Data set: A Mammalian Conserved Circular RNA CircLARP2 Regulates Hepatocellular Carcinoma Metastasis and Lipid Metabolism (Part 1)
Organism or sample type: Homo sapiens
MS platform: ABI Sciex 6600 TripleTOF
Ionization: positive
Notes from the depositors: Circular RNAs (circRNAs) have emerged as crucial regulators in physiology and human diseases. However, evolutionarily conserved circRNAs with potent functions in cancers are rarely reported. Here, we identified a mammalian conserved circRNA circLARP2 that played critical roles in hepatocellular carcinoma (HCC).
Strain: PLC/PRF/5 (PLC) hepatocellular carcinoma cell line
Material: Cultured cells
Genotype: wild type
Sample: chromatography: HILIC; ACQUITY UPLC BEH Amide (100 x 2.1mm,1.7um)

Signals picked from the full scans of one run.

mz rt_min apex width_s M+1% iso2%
644.5945 12.33 2.2e6 8 - -
550.5546 12.33 1.9e6 5 - -
645.5987 12.33 1.8e6 5 - -
613.5549 12.34 3.2e6 5 47 -
776.5574 12.34 2.9e6 8 64 -
587.5472 12.36 4.2e6 7 35 -
649.5151 12.37 1.7e7 7 41 11
954.7223 12.37 1.5e7 6 61 24
854.6612 12.37 1.4e7 9 53 23
612.6067 12.37 1.2e7 5 42 10
627.5335 12.37 1.2e7 9 52 13
972.7327 12.37 1.1e7 7 54 21
1179.8435 12.37 1.1e7 7 80 23
1151.8100 12.37 9.2e6 6 50 -
648.6273 12.37 8.8e6 5 44 -
644.5604 12.37 8.6e6 6 40 -
646.6116 12.37 8.2e6 6 38 -
792.6708 12.37 6.7e6 6 56 -
672.5913 12.37 4.9e6 6 61 -
653.5489 12.37 2.8e6 8 - -
810.6794 12.37 2.6e6 5 - -
311.2361 12.37 2.5e6 9 - -
609.5232 12.37 2.4e6 6 44 -
600.6069 12.37 2.0e6 6 - -
665.4895 12.37 1.8e6 9 - -
264.2680 12.39 1.7e7 8 18 -
876.6830 12.39 4.8e6 12 - -
812.6516 12.39 3.9e6 9 - -
1173.7377 12.39 3.8e6 6 70 -
665.5855 12.39 3.3e6 8 - -
686.6039 12.39 2.4e6 8 - -
821.6159 12.39 2.0e6 14 - -
520.5077 12.40 2.2e6 53 - -
1548.2639 12.41 3.8e6 10 75 35
1470.9378 12.41 1.8e6 8 92 -
1092.7651 12.43 4.1e6 8 37 -
669.5440 12.43 2.0e6 11 - -
1090.7593 12.43 2.1e7 7 - -
631.5651 12.43 1.5e7 9 45 -
853.6774 12.43 4.2e6 9 - -
686.5705 12.43 3.7e6 6 59 -
928.7058 12.43 3.6e6 7 59 -
877.6862 12.43 3.0e6 12 28 -
766.6538 12.43 2.5e6 5 30 -
604.6015 12.44 2.1e7 8 51 11
691.5254 12.44 4.1e6 7 47 -
586.5914 12.44 3.2e6 6 41 -
341.3044 12.44 3.1e6 10 - -
1153.8254 12.46 3.8e6 9 62 -
794.5647 12.46 3.3e6 8 56 -
737.5447 12.46 2.4e6 9 58 -
916.6771 12.47 2.8e7 8 64 27
1091.7627 12.47 1.4e7 7 - -
1198.7984 12.47 9.0e6 7 - -
860.6508 12.47 7.0e6 8 60 -
812.5885 12.47 4.9e6 8 49 -
1146.7257 12.47 3.6e6 5 78 39
1361.8636 12.47 2.2e6 7 86 -
872.6484 12.49 1.2e7 6 47 -
761.6236 12.49 5.4e6 11 - -
588.5705 12.49 4.4e6 6 29 -
620.5963 12.49 3.5e6 8 62 -
810.5966 12.49 3.5e6 22 - -
938.6586 12.49 2.8e6 6 75 -
660.5889 12.49 1.9e6 7 46 -
846.6333 12.50 6.7e6 8 64 -
602.5470 12.50 5.1e6 6 43 -
580.5649 12.50 2.5e6 8 44 -
628.5630 12.50 2.2e6 6 47 -
1335.8481 12.50 2.0e6 6 74 -
562.5547 12.51 1.1e7 7 39 -
726.5391 12.53 8.4e6 6 38 14
890.6611 12.53 7.3e6 8 64 -
782.5651 12.53 6.9e6 10 - -
563.5381 12.53 6.3e6 6 38 -
942.6923 12.53 3.1e6 8 63 -
490.3286 12.53 1.8e6 6 - -
364.2604 12.55 3.0e6 7 - -
778.6536 12.56 2.2e7 6 51 13
819.6497 12.56 1.8e7 6 39 -
796.6639 12.56 1.3e7 6 52 11
616.6012 12.56 1.0e7 6 45 10
787.6379 12.56 8.4e6 10 - -
794.6409 12.56 8.0e6 9 41 -
367.3201 12.56 5.4e6 6 18 -
568.5652 12.56 5.0e6 6 35 -
1434.1248 12.56 4.2e6 6 76 35
778.5702 12.56 3.7e6 7 57 -
1373.8628 12.56 2.9e6 6 80 38
1482.9404 12.56 2.4e6 5 - -
1504.9214 12.56 2.0e6 5 88 -
598.5906 12.56 1.8e6 5 - -
666.6381 12.57 1.0e7 6 53 12
622.6121 12.57 9.2e6 7 40 12
619.5649 12.57 7.0e6 8 48 -
834.6224 12.57 3.3e6 6 40 -
768.5221 12.57 3.2e6 7 47 -
651.5525 12.57 2.8e6 5 - -
657.5808 12.57 2.4e6 6 47 -
615.5677 12.57 2.3e6 8 - -
